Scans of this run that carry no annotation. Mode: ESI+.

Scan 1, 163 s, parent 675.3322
{(112.0886, 46) (129.1014, 41) (141.1057, 58) (185.0855, 40) (188.0732, 37) (189.0864, 38) (217.1178, 49) (227.1059, 44) (233.1302, 50) (234.1252, 39) (236.0912, 49) (241.1292, 131) (244.1290, 125) (244.1634, 71) (245.0728, 50) (245.1350, 39) (261.1262, 46) (269.1262, 66) (274.1389, 54) (296.1346, 38) (332.1465, 117) (339.1939, 45) (341.1481, 57) (360.1875, 39) (384.2016, 46) (393.2224, 39) (407.2073, 49) (436.2323, 38) (485.2187, 42) (504.2429, 53) (528.2859, 47) (546.2836, 146) (547.2930, 60) (658.3076, 115) (659.3014, 53) (675.3318, 999)}

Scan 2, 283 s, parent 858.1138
{(84.0476, 119) (170.9523, 129) (177.1097, 129) (186.0940, 161) (195.1063, 119) (200.1392, 127) (217.1186, 121) (229.1582, 218) (230.1193, 246) (232.1187, 123) (245.1144, 999) (245.1566, 116) (340.1499, 123) (342.1775, 252) (344.1774, 298) (345.1692, 127) (355.0258, 116) (425.7759, 123) (446.7259, 116) (453.2498, 184) (470.2632, 133) (473.2755, 142) (522.2577, 114) (537.8134, 116) (546.2877, 119) (562.2418, 114) (567.3015, 142) (574.3190, 116) (583.3276, 201) (587.2510, 140) (679.3860, 114) (695.3707, 129) (725.3923, 136) (800.1840, 116) (838.4476, 118) (856.4507, 176)}

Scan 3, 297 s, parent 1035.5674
{(98.9726, 139) (115.0379, 135) (179.0784, 144) (245.1121, 640) (246.1665, 123) (273.0894, 150) (293.1898, 119) (344.1807, 999) (357.0067, 119) (372.2813, 135) (373.2024, 128) (374.1731, 135) (472.2462, 267) (523.9725, 128) (524.2455, 128) (559.3192, 126) (565.2634, 135) (583.3255, 242) (584.3278, 200) (613.8200, 126) (638.3447, 141) (655.3997, 119) (660.8820, 128) (730.3809, 130) (733.1964, 171) (827.4373, 141) (828.4180, 130) (848.4404, 290) (849.4598, 146) (863.2254, 130) (864.1426, 155) (880.3879, 126) (881.7391, 191) (926.3066, 126) (926.4790, 519) (1033.6021, 186)}

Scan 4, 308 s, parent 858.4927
{(87.0576, 123) (102.0538, 154) (128.9506, 145) (140.0655, 136) (169.0994, 130) (195.1178, 136) (214.1224, 121) (215.1388, 125) (244.1404, 170) (245.1263, 168) (326.2126, 203) (328.8618, 116) (329.9298, 127) (370.2056, 136) (441.1436, 123) (473.2756, 999) (473.3237, 241) (473.3681, 165) (474.2830, 342) (517.3187, 130) (540.3162, 125) (562.2949, 132) (565.3348, 125) (566.3278, 121) (573.3643, 163) (599.0786, 134) (609.3370, 132) (610.3778, 139) (624.3674, 145) (638.4421, 123) (668.8944, 123) (723.1069, 125) (752.9650, 134) (796.6583, 143) (811.4097, 170) (856.8134, 123)}

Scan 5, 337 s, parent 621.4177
{(86.0958, 109) (115.0060, 117) (126.0327, 145) (131.0016, 245) (151.0114, 98) (157.1006, 117) (195.1456, 117) (204.9890, 113) (235.1426, 90) (253.1427, 119) (266.1274, 92) (278.9884, 86) (279.2076, 105) (282.2051, 147) (306.0483, 88) (312.3297, 124) (319.0086, 101) (327.1265, 107) (331.1695, 105) (351.2126, 105) (353.4327, 98) (376.1850, 105) (393.1126, 88) (417.4419, 101) (417.9660, 94) (437.9761, 98) (451.1664, 109) (458.2966, 138) (475.1092, 92) (507.4950, 88) (530.9949, 92) (532.7279, 98) (560.1475, 96) (573.9367, 105) (618.5281, 121) (621.4215, 999)}

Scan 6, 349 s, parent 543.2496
{(93.0731, 165) (101.0642, 144) (112.0829, 180) (119.0857, 214) (139.9270, 151) (153.0090, 198) (157.0833, 115) (177.0732, 115) (179.1026, 207) (220.9303, 156) (221.8383, 135) (225.9103, 144) (236.0154, 158) (264.1078, 117) (265.0681, 140) (297.1761, 142) (298.1844, 117) (304.8291, 120) (321.1463, 144) (322.2266, 122) (331.0214, 117) (334.9173, 133) (338.0642, 124) (373.0648, 138) (389.4087, 129) (390.9402, 167) (398.8646, 129) (400.9636, 129) (411.9367, 140) (453.2069, 120) (460.7387, 131) (468.9807, 138) (476.1500, 117) (507.2047, 133) (525.3804, 149) (543.2474, 999)}

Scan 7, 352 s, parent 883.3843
{(184.0363, 118) (200.1507, 116) (261.1403, 96) (268.0634, 123) (298.2045, 137) (308.8435, 142) (321.1029, 113) (332.1611, 140) (345.1806, 106) (373.1140, 142) (389.2080, 101) (390.1734, 144) (398.1536, 111) (414.0205, 104) (418.1647, 120) (451.2082, 120) (453.1890, 999) (454.1880, 310) (454.2494, 144) (455.1986, 101) (455.2498, 161) (455.2880, 132) (461.0153, 96) (477.0215, 137) (491.7522, 178) (559.1122, 123) (565.2302, 125) (577.5134, 99) (622.3749, 101) (648.2940, 106) (653.9092, 104) (658.2781, 104) (663.8493, 113) (696.9241, 113) (750.2446, 125) (877.7001, 159)}

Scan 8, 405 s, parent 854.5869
{(151.0089, 396) (177.0467, 473) (188.0931, 305) (205.0831, 328) (281.1310, 381) (283.8340, 351) (314.0890, 488) (336.9576, 366) (372.9457, 503) (423.2255, 343) (435.1727, 366) (473.2697, 282) (486.4291, 305) (513.0010, 374) (534.6432, 374) (552.1033, 335) (552.9163, 290) (563.5121, 274) (573.9894, 335) (580.1784, 328) (604.4988, 366) (657.1321, 351) (672.9936, 473) (682.1526, 328) (688.9085, 427) (690.9658, 335) (709.3495, 305) (715.1058, 305) (725.3810, 297) (725.9272, 480) (793.5366, 290) (812.9852, 290) (819.1069, 320) (847.4595, 313) (851.5733, 297) (854.5946, 999)}

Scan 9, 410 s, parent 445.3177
{(93.0750, 130) (130.0841, 148) (131.0037, 132) (131.0359, 123) (135.0830, 121) (137.1006, 128) (140.0703, 126) (150.0578, 144) (162.0501, 105) (165.9732, 175) (167.0634, 128) (168.0335, 101) (179.1265, 115) (190.0119, 110) (192.9663, 117) (202.1067, 222) (211.1657, 110) (220.8505, 103) (222.1197, 112) (241.0937, 117) (243.0639, 132) (249.0133, 150) (266.9259, 110) (278.1325, 110) (281.0977, 159) (293.1596, 108) (295.9641, 117) (297.9922, 146) (303.9516, 180) (315.9590, 119) (326.9254, 112) (331.1082, 135) (350.9930, 132) (353.9863, 121) (361.0037, 128) (445.3132, 999)}

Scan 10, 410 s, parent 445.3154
{(121.0613, 122) (123.1151, 107) (133.0723, 130) (134.9998, 109) (151.0138, 86) (153.0064, 103) (160.0847, 92) (184.1042, 130) (214.9609, 84) (229.0703, 126) (239.9867, 75) (262.9749, 52) (265.7157, 69) (266.1566, 69) (271.9017, 75) (274.2998, 103) (281.2075, 98) (290.0330, 67) (293.0301, 88) (300.9505, 96) (306.7721, 86) (306.8525, 115) (307.1518, 111) (318.1392, 96) (328.1232, 90) (340.2606, 77) (340.7155, 96) (348.1086, 52) (386.3116, 96) (389.2123, 101) (397.0243, 75) (413.0837, 54) (420.1880, 52) (443.2296, 103) (445.3138, 999)}

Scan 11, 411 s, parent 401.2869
{(92.0842, 162) (93.0711, 136) (119.0878, 102) (120.0813, 112) (154.9403, 104) (166.9708, 166) (179.0865, 124) (180.8653, 116) (195.9796, 108) (202.1131, 66) (212.9836, 94) (234.9932, 90) (236.0091, 92) (239.1160, 82) (286.8459, 102) (293.1696, 118) (296.3004, 114) (297.0114, 84) (297.2916, 122) (311.1819, 94) (312.2946, 74) (320.2275, 116) (390.2012, 84) (398.8008, 102) (401.2872, 999)}

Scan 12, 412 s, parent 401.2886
{(88.8979, 123) (130.9980, 127) (135.0206, 137) (145.0976, 142) (162.0475, 92) (174.1149, 108) (193.9977, 79) (205.9836, 96) (224.9342, 135) (235.0207, 169) (241.1801, 110) (254.1559, 94) (255.9401, 102) (256.0451, 127) (256.8664, 90) (284.0516, 94) (294.0929, 148) (296.2921, 90) (300.9092, 90) (307.1414, 114) (315.0056, 110) (315.0726, 117) (322.2443, 90) (327.1158, 90) (328.9917, 56) (329.1973, 75) (345.1885, 71) (348.0234, 87) (356.1888, 67) (361.2339, 67) (399.2616, 100) (399.3053, 69) (401.2896, 999)}

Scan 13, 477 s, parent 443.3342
{(86.0976, 106) (102.0942, 75) (147.9538, 75) (157.0507, 120) (169.0889, 106) (174.7948, 81) (183.0184, 99) (186.9143, 91) (248.9095, 89) (283.2545, 67) (284.2625, 112) (294.8534, 57) (299.2561, 95) (309.2071, 59) (309.2736, 93) (318.0966, 99) (337.1872, 89) (341.3210, 99) (347.2453, 83) (348.7694, 93) (348.9918, 75) (357.1421, 77) (375.7145, 55) (376.2503, 112) (377.4659, 81) (381.9789, 79) (385.2338, 114) (399.2295, 97) (441.3127, 97) (441.8243, 71) (443.3350, 999)}

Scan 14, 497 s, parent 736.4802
{(81.0677, 184) (84.0806, 189) (86.0986, 217) (120.9682, 520) (129.1071, 178) (160.0495, 161) (164.0089, 999) (166.0603, 167) (184.0716, 479) (184.9411, 178) (185.1367, 170) (187.1420, 234) (243.1662, 200) (305.1380, 214) (317.9550, 153) (332.1688, 170) (345.1713, 200) (404.2783, 195) (415.2274, 161) (417.2106, 145) (434.2359, 139) (491.4092, 150) (500.2551, 184) (577.5219, 381) (597.4792, 370) (599.4972, 440) (599.6453, 164) (618.9833, 159) (621.9147, 150) (626.4268, 147) (646.4337, 173) (695.4562, 195) (706.4034, 147) (732.5838, 150) (734.4691, 312) (736.4777, 456)}

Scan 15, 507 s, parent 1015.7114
{(237.0455, 86) (318.6890, 109) (318.7706, 79) (349.2444, 101) (353.2633, 111) (355.2700, 96) (358.7557, 96) (395.3307, 111) (409.8812, 81) (444.3141, 131) (501.7882, 105) (520.2935, 81) (523.7089, 84) (532.2645, 96) (551.0104, 88) (639.5023, 99) (673.2560, 96) (681.0777, 92) (684.9378, 94) (685.3073, 96) (685.4348, 999) (685.5336, 131) (685.5883, 90) (686.4416, 156) (687.4296, 114) (687.4633, 96) (689.2419, 105) (689.4455, 84) (717.5160, 81) (720.1323, 116) (735.4863, 107) (736.4841, 90) (937.7532, 90) (973.4863, 81) (1013.5738, 90) (1013.6814, 88)}

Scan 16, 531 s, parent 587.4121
{(90.9774, 145) (155.9666, 134) (199.1315, 97) (203.1235, 143) (210.0464, 104) (220.8653, 118) (222.0368, 85) (232.1337, 148) (242.8532, 148) (260.1266, 88) (262.1182, 83) (298.1604, 90) (299.0845, 97) (304.0487, 102) (318.9804, 88) (341.2003, 175) (366.7372, 85) (405.9488, 157) (410.1512, 78) (421.2679, 90) (421.3831, 83) (442.3849, 152) (448.2790, 108) (455.2846, 90) (459.3103, 92) (460.7515, 81) (496.5876, 108) (510.3435, 90) (511.3590, 127) (519.3240, 90) (530.3572, 104) (548.0331, 92) (580.2120, 97) (584.3902, 205) (585.3716, 85) (587.4163, 999)}

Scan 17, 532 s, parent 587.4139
{(101.0662, 124) (149.1363, 128) (177.1287, 102) (220.2305, 54) (242.8501, 85) (268.1029, 117) (268.9825, 69) (278.1358, 154) (283.2649, 158) (284.2661, 95) (285.2457, 121) (286.8427, 82) (307.2948, 184) (335.1974, 89) (352.8912, 87) (379.1018, 80) (391.2389, 134) (414.9521, 76) (417.2960, 52) (421.2351, 132) (429.4398, 67) (429.7942, 61) (459.3185, 212) (484.2087, 89) (511.3679, 56) (529.4343, 100) (568.3500, 97) (584.4575, 61) (585.3998, 173) (587.4114, 999)}

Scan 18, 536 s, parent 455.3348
{(94.0074, 51) (95.0918, 59) (103.0099, 42) (120.0289, 36) (141.9989, 47) (158.9748, 54) (160.9762, 34) (165.1647, 66) (181.2236, 69) (193.1290, 32) (209.0389, 55) (211.0124, 58) (215.9646, 58) (217.9616, 61) (227.0678, 76) (267.1952, 58) (271.0107, 59) (279.7191, 47) (284.0949, 55) (290.9849, 53) (291.1172, 68) (301.1711, 75) (306.0377, 51) (311.1572, 32) (323.2511, 53) (341.3063, 36) (355.1125, 46) (383.6980, 58) (413.2525, 68) (417.2467, 50) (421.2560, 44) (429.1592, 61) (433.0432, 59) (445.1356, 61) (450.7820, 36) (455.3341, 999)}

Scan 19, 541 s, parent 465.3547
{(68.0616, 32) (69.0690, 40) (107.9647, 65) (109.0995, 81) (116.0720, 53) (133.0824, 159) (136.1198, 70) (162.9976, 59) (187.1016, 82) (189.1110, 65) (198.9627, 59) (233.1498, 46) (254.8404, 48) (275.0275, 82) (289.1834, 83) (290.3407, 32) (301.2053, 37) (348.3566, 58) (352.9315, 49) (353.2265, 57) (354.2353, 43) (355.2358, 57) (376.6819, 68) (427.2953, 48) (458.7386, 62) (459.1517, 49) (461.4505, 29) (463.3314, 66) (465.3553, 999)}

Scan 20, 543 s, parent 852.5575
{(95.0916, 95) (100.0772, 99) (124.1228, 103) (139.1516, 79) (170.0803, 92) (192.1246, 75) (206.1031, 96) (220.0384, 80) (250.0460, 80) (287.0779, 76) (365.3331, 98) (378.1573, 83) (394.1516, 83) (444.9481, 79) (459.8379, 83) (460.3496, 83) (462.2667, 79) (465.3528, 99) (498.2892, 91) (547.4598, 84) (549.4880, 999) (550.4932, 381) (551.5051, 225) (551.5933, 91) (552.5084, 234) (553.3642, 86) (580.8192, 82) (685.4135, 99) (690.5171, 130) (728.4598, 86) (766.4869, 98) (794.1069, 78) (798.5437, 75) (802.3457, 79) (834.5431, 90) (852.5490, 126)}

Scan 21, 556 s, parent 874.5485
{(146.0259, 101) (206.0118, 155) (212.2041, 63) (213.1463, 84) (214.0935, 99) (215.0865, 75) (215.9007, 64) (217.1029, 93) (225.1580, 63) (237.2202, 84) (260.0305, 72) (265.2580, 106) (290.0370, 75) (308.0516, 65) (326.0628, 178) (341.1379, 68) (494.8616, 69) (509.0242, 82) (532.3934, 87) (548.4568, 67) (573.7848, 68) (575.5046, 999) (576.5112, 98) (577.5255, 99) (603.5609, 86) (605.2665, 79) (701.9778, 64) (712.4903, 72) (736.4831, 65) (736.5658, 71) (754.6794, 102) (758.5180, 91) (781.4592, 67) (856.5259, 129) (860.5773, 97) (874.5390, 177)}

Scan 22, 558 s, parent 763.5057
{(101.0792, 171) (164.0110, 133) (167.9808, 144) (184.0732, 999) (185.9928, 234) (186.0780, 147) (282.8531, 207) (301.0883, 223) (313.2717, 239) (324.1524, 147) (362.2998, 169) (380.9964, 147) (395.3068, 136) (404.7456, 131) (423.3497, 150) (441.2352, 136) (465.3408, 147) (466.4865, 152) (475.3081, 147) (479.2646, 188) (480.2303, 139) (495.3959, 250) (497.4423, 144) (506.2643, 223) (548.0974, 131) (576.5156, 207) (588.2354, 155) (593.5315, 144) (607.4145, 174) (622.4148, 139) (625.5062, 182) (641.1368, 152) (724.5183, 171) (759.4697, 139) (761.5584, 142) (763.5021, 577)}

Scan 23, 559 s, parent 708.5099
{(123.1144, 130) (126.9514, 121) (135.1198, 127) (164.0094, 109) (169.1612, 109) (184.0674, 136) (211.0931, 127) (355.2926, 134) (356.2821, 121) (358.2999, 121) (370.7864, 113) (404.3495, 109) (439.2041, 144) (441.2016, 109) (448.9602, 130) (495.2707, 339) (495.3386, 123) (495.3913, 173) (496.2716, 326) (533.0668, 125) (551.3296, 828) (552.3333, 286) (552.4268, 134) (553.3329, 242) (563.5022, 211) (564.5118, 257) (565.5217, 173) (571.4743, 138) (589.4797, 111) (607.3874, 999) (608.3940, 504) (609.3918, 130) (663.4530, 638) (664.4589, 232) (669.4359, 121) (708.5172, 127)}

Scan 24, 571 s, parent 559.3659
{(87.0481, 168) (95.0860, 144) (107.0887, 180) (157.1233, 147) (162.9064, 183) (175.0393, 156) (185.8857, 122) (195.0678, 189) (202.9618, 122) (233.1227, 137) (241.0904, 183) (252.8739, 125) (296.9428, 110) (330.9777, 86) (333.1657, 150) (342.7737, 122) (357.2061, 104) (411.3152, 116) (489.3750, 101) (490.3254, 183) (513.3969, 101) (520.1438, 150) (557.3681, 189) (557.4389, 131) (559.3713, 999)}

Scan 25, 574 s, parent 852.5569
{(142.0818, 92) (145.0879, 99) (175.1313, 103) (188.1037, 112) (194.1276, 138) (221.2285, 119) (237.2300, 105) (238.2159, 122) (239.2387, 103) (250.0461, 99) (261.1724, 112) (274.9717, 103) (287.1925, 129) (293.2034, 113) (305.0681, 110) (409.2975, 94) (446.7685, 97) (451.7193, 103) (466.3447, 101) (508.3776, 108) (511.7133, 103) (514.9788, 108) (537.3129, 101) (549.4873, 999) (549.5829, 133) (550.4910, 452) (551.0519, 96) (551.4985, 413) (552.5001, 163) (553.5140, 117) (578.5650, 128) (685.4135, 166) (685.4435, 101) (732.5182, 168) (772.8901, 135) (849.3806, 97)}

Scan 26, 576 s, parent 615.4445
{(117.0917, 83) (176.0664, 82) (199.1311, 43) (215.0715, 93) (219.1930, 54) (268.9919, 82) (271.1153, 61) (273.0828, 58) (282.2750, 44) (284.8090, 56) (298.1668, 45) (299.2078, 50) (342.7768, 94) (344.0330, 45) (344.2137, 47) (346.7929, 56) (357.1720, 58) (393.1516, 65) (403.2072, 45) (438.3012, 44) (447.2308, 45) (459.1647, 48) (505.1689, 82) (525.3795, 49) (543.3652, 57) (562.7376, 44) (574.3077, 78) (580.4074, 43) (588.8912, 74) (592.4374, 50) (601.5377, 89) (607.0078, 54) (612.4077, 63) (613.3472, 53) (613.5836, 45) (615.4464, 999)}

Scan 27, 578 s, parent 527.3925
{(109.1038, 62) (124.1184, 43) (184.8975, 40) (186.8680, 49) (191.0159, 42) (227.1006, 46) (242.2151, 39) (252.8863, 38) (283.2711, 34) (286.1760, 40) (293.7449, 44) (310.1550, 43) (318.9195, 34) (329.1139, 35) (384.0991, 41) (395.3383, 52) (404.1418, 39) (413.2928, 51) (416.8730, 37) (429.9007, 39) (435.3669, 36) (468.5667, 41) (472.7025, 39) (473.3684, 35) (484.4923, 35) (487.3100, 52) (487.9421, 43) (495.3516, 60) (497.7703, 65) (507.3964, 47) (519.7944, 39) (524.3183, 59) (525.2724, 47) (525.3234, 39) (525.4094, 51) (527.3915, 999)}

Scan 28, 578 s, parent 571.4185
{(149.0608, 175) (175.0313, 90) (186.0482, 103) (193.1953, 113) (198.9909, 115) (204.2211, 106) (205.1169, 168) (231.2173, 124) (260.1710, 110) (261.1114, 99) (302.8362, 92) (305.0750, 106) (311.3044, 113) (314.3034, 147) (316.9062, 96) (319.1396, 106) (322.9223, 94) (336.2495, 94) (371.1812, 140) (372.2045, 106) (395.1762, 124) (419.3363, 131) (439.3121, 101) (446.6971, 117) (462.2283, 92) (477.8120, 99) (486.7572, 108) (491.8978, 149) (507.2442, 129) (515.2765, 145) (525.2701, 115) (535.3735, 103) (564.7435, 92) (568.3893, 103) (569.3839, 117) (571.4172, 999)}

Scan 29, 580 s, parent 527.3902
{(118.0830, 61) (124.0783, 76) (135.1172, 56) (157.0279, 48) (184.8892, 119) (185.0108, 59) (185.8879, 63) (223.1452, 85) (242.8431, 71) (243.8479, 63) (253.2085, 80) (275.1031, 69) (283.7359, 49) (289.1223, 60) (342.3127, 71) (357.1444, 49) (369.2911, 51) (383.3313, 68) (387.2411, 59) (394.1015, 69) (398.3831, 36) (426.0630, 72) (480.4918, 39) (481.2590, 49) (507.3329, 41) (511.4966, 71) (524.6043, 39) (525.2693, 45) (525.3331, 68) (525.4029, 56) (525.4424, 52) (527.3911, 999)}

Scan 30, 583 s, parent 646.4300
{(87.0454, 162) (117.0916, 258) (132.0022, 139) (140.9583, 146) (147.1181, 128) (156.9533, 125) (157.0903, 125) (161.0870, 125) (165.0853, 201) (171.1136, 150) (175.0890, 125) (189.1282, 244) (189.1479, 148) (191.0844, 128) (205.0883, 132) (232.1340, 148) (234.1464, 221) (244.1369, 303) (249.1068, 128) (262.1420, 205) (281.1351, 132) (283.1327, 128) (362.1443, 125) (391.2104, 128) (414.2468, 135) (419.3116, 125) (469.1949, 139) (474.2895, 258) (509.2785, 128) (540.9948, 150) (549.4893, 224) (555.4846, 135) (586.4095, 424) (603.5007, 162) (642.9293, 125) (646.4280, 999)}

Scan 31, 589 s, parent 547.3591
{(95.0896, 47) (101.0619, 60) (118.0874, 66) (157.0839, 999) (158.0831, 59) (171.0013, 58) (175.0363, 56) (184.8892, 45) (189.0097, 54) (209.0788, 79) (274.2169, 48) (301.1443, 85) (303.1541, 43) (308.2809, 41) (344.1210, 42) (372.2078, 54) (399.2247, 59) (408.8506, 47) (409.1360, 52) (413.2667, 608) (414.2775, 159) (415.2829, 81) (416.7953, 41) (473.2812, 47) (474.4496, 54) (480.2957, 42) (500.3898, 41) (503.5654, 68) (545.3366, 46) (545.3742, 70) (545.4656, 41) (547.3643, 41)}

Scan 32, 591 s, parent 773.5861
{(117.0928, 173) (175.1339, 153) (189.0728, 108) (189.1111, 153) (195.0052, 293) (214.1018, 190) (216.9267, 125) (219.1715, 278) (220.1812, 110) (223.0714, 150) (242.2893, 135) (245.1756, 133) (255.1644, 178) (270.0231, 118) (273.1189, 120) (284.8147, 125) (343.7786, 150) (344.7782, 108) (385.2219, 105) (441.2893, 108) (444.3054, 125) (445.1186, 160) (496.4051, 113) (505.3431, 135) (546.3719, 143) (546.6276, 165) (578.5269, 105) (580.1678, 115) (631.4986, 130) (633.4984, 125) (656.9827, 118) (679.4387, 155) (685.4420, 108) (715.5087, 110) (770.5124, 105) (773.5806, 999)}

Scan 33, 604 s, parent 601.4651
{(89.0572, 72) (107.0907, 114) (133.0848, 116) (134.0152, 99) (158.9622, 68) (184.8825, 135) (199.1311, 85) (205.0002, 84) (261.2720, 93) (270.8534, 120) (277.1416, 89) (289.1903, 80) (309.1580, 85) (309.1999, 89) (312.3891, 101) (355.9332, 91) (357.2133, 101) (369.0777, 68) (379.2599, 101) (394.8799, 66) (410.0498, 95) (419.2142, 65) (448.7328, 70) (472.0890, 85) (484.8161, 99) (517.4176, 68) (538.5980, 91) (557.3181, 112) (581.4279, 74) (593.3618, 99) (598.4781, 68) (598.5302, 118) (599.3475, 85) (599.4887, 93) (599.5373, 93) (601.4650, 999)}

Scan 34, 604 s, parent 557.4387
{(135.9066, 133) (147.9126, 97) (162.0549, 125) (175.0365, 116) (178.9001, 108) (184.8949, 87) (189.1084, 93) (220.1122, 91) (220.8767, 104) (221.0481, 97) (225.0621, 110) (237.1187, 91) (283.1038, 106) (284.2623, 123) (284.8227, 89) (300.9364, 121) (301.1886, 93) (303.9823, 89) (326.2961, 93) (341.9087, 131) (352.7861, 129) (425.3909, 112) (448.2740, 123) (457.2818, 121) (458.3131, 89) (458.4025, 87) (480.3792, 83) (488.4120, 91) (502.3222, 148) (513.3424, 104) (515.3211, 102) (532.4016, 93) (542.5544, 104) (554.3981, 106) (555.4406, 184) (557.4373, 999)}

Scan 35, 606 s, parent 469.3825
{(130.1586, 111) (161.0264, 96) (165.0955, 97) (176.0610, 82) (186.8868, 62) (223.9955, 104) (227.1962, 86) (259.1233, 50) (263.1065, 79) (264.2751, 114) (267.0909, 64) (311.2970, 77) (319.7824, 60) (360.3382, 76) (422.8359, 45) (427.2498, 91) (452.1667, 64) (466.4214, 76) (467.1902, 79) (467.2958, 55) (467.3578, 57) (469.3828, 999)}

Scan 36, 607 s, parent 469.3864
{(89.0947, 29) (93.0749, 45) (154.0848, 41) (158.9597, 39) (176.0743, 23) (178.0715, 30) (184.8907, 32) (188.0001, 27) (198.8703, 30) (206.8945, 37) (212.0821, 42) (215.2536, 35) (227.8952, 34) (235.7280, 31) (243.0883, 46) (245.1009, 24) (248.8404, 22) (255.1263, 58) (295.2391, 36) (309.8435, 35) (311.2939, 31) (312.0835, 33) (323.9483, 35) (341.6552, 37) (349.2702, 29) (373.2945, 25) (393.7667, 22) (397.1705, 35) (410.8272, 42) (430.9771, 44) (431.2000, 24) (432.6791, 22) (466.3549, 20) (467.2180, 25) (469.3856, 999)}

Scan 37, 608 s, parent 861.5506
{(87.0427, 105) (150.0649, 95) (183.7910, 100) (265.9261, 87) (309.1371, 89) (320.2205, 89) (326.0628, 89) (369.1121, 113) (415.1753, 721) (415.2450, 110) (416.1835, 107) (420.8683, 116) (469.5312, 95) (471.2398, 664) (472.2445, 149) (480.6581, 91) (527.2991, 999) (528.3037, 255) (529.3083, 87) (563.2336, 254) (564.2328, 233) (581.2379, 281) (583.3804, 97) (584.3892, 194) (619.2935, 197) (620.2971, 128) (637.3079, 230) (638.3070, 149) (675.3480, 252) (676.3522, 141) (678.3665, 87) (731.4227, 189) (732.4088, 150) (846.4240, 94) (859.5490, 110) (861.5393, 200)}

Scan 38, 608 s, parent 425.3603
{(90.0637, 36) (101.0661, 66) (172.0538, 58) (176.0612, 71) (184.8949, 67) (186.9984, 60) (200.8685, 69) (222.9704, 45) (235.1271, 83) (239.1496, 58) (244.8520, 58) (247.2405, 56) (277.2277, 53) (315.1181, 65) (349.3111, 34) (366.1239, 97) (370.2053, 74) (371.2885, 40) (382.3051, 36) (383.3086, 93) (423.2166, 73) (425.3591, 999)}

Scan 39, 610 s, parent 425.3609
{(83.0865, 64) (109.1059, 85) (117.0509, 36) (123.1239, 72) (131.0858, 74) (134.9998, 77) (149.1337, 81) (175.0735, 78) (176.0718, 86) (177.0809, 63) (178.9987, 63) (184.8903, 75) (229.2057, 78) (313.1945, 70) (357.1385, 78) (359.2115, 51) (381.2722, 63) (383.3478, 50) (384.1851, 50) (385.1715, 39) (423.8382, 72) (425.3631, 999)}

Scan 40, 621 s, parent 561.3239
{(158.9595, 83) (167.1427, 111) (219.1663, 101) (242.8526, 105) (251.0118, 81) (281.2903, 111) (282.2798, 113) (283.2876, 89) (283.8098, 93) (284.8120, 93) (284.8556, 109) (299.3003, 81) (311.9112, 89) (312.3642, 91) (320.9531, 113) (321.2024, 101) (335.2329, 87) (377.3032, 131) (395.2430, 115) (396.2396, 97) (429.2863, 103) (451.3007, 73) (458.2829, 79) (459.3474, 121) (493.2341, 101) (503.9538, 73) (504.0208, 73) (515.3144, 231) (516.3167, 113) (522.4350, 73) (536.3531, 107) (559.3786, 235) (559.4540, 75) (559.5150, 999) (559.5808, 113) (561.3204, 307)}

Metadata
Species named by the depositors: Homo sapiens
Instrument: maXis
Preparation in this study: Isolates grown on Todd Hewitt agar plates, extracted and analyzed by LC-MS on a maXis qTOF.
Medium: Todd Hewitt agar
Material: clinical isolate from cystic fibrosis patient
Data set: CF Strains Todd Hewitt Agar
